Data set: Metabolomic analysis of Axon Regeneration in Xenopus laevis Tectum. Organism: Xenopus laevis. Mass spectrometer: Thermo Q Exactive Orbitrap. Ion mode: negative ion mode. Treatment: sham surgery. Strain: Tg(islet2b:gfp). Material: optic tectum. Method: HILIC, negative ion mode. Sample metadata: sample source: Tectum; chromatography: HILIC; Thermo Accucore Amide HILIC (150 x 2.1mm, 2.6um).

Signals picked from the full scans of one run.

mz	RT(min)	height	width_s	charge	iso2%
197.8075	14.02	1.2e6	8	1	46
208.0643	14.02	2.1e5	10	-	-
201.8016	14.02	1.2e5	8	-	-
105.0182	14.02	8.1e4	5	-	-
84.9499	14.02	5.8e4	5	-	-
193.8151	14.02	5.8e4	7	-	-
132.8669	14.09	6.9e4	4	-	-
257.8193	14.09	6.8e4	8	-	-
255.8223	14.09	5.7e4	4	-	-
80.9736	14.20	1.4e5	7	-	-
82.9529	14.21	7.0e4	3	-	-
255.8222	14.27	6.4e4	12	-	-
257.8194	14.30	6.1e4	12	-	-
132.8669	14.30	5.6e4	5	-	-
91.0024	14.34	4.8e5	7	-	-
82.9529	14.34	7.0e4	5	-	-
91.0025	14.39	3.3e5	5	-	-
82.9529	14.44	2.0e5	4	-	-
80.9736	14.44	1.8e5	4	-	-
197.8075	14.51	1.0e6	4	-	-
195.8105	14.51	7.8e5	4	1	1
172.0874	14.51	5.2e5	4	1	-
199.8046	14.51	4.7e5	4	1	-
257.8195	14.51	6.5e4	3	-	-
210.0614	14.51	6.3e4	15	-	-
255.8224	14.51	6.2e4	3	-	-
82.9529	14.56	1.7e5	5	-	-
80.9736	14.56	1.3e5	10	1	-
105.0182	14.56	5.6e4	3	-	-
91.0025	14.60	3.0e5	4	1	3
112.9845	14.67	2.3e5	5	-	-
208.0644	14.67	2.0e5	20	-	-
132.8669	14.67	1.0e5	4	-	-
256.0496	14.67	8.8e4	6	-	-
134.8639	14.67	6.1e4	6	-	-
80.9736	14.74	1.2e5	14	-	-
91.0025	14.76	7.2e5	4	-	-
82.9529	14.76	1.3e5	13	-	-
132.8669	14.81	7.0e4	7	-	-
112.9845	14.84	1.7e5	5	-	-
91.0024	14.91	2.5e5	6	1	3
197.8075	14.93	1.2e6	5	1	45
195.8105	14.93	8.9e5	5	1	-
172.0873	14.93	7.0e5	5	1	-
208.0644	14.93	2.6e5	6	1	33
80.9736	14.93	1.5e5	6	-	-
256.0497	14.93	1.3e5	4	1	34
201.8017	14.93	1.2e5	5	1	7
257.8194	14.93	8.8e4	3	-	-
132.8669	14.93	8.2e4	5	-	-
255.8223	14.93	7.9e4	3	-	-
235.0836	14.93	7.0e4	5	-	-
134.8937	14.93	6.8e4	6	-	-
218.0933	14.93	5.9e4	6	1	-
82.9707	14.93	5.8e4	8	-	-
82.9529	14.95	1.8e5	6	-	-
105.0182	14.95	9.8e4	5	-	-
84.9499	14.95	5.9e4	6	-	-
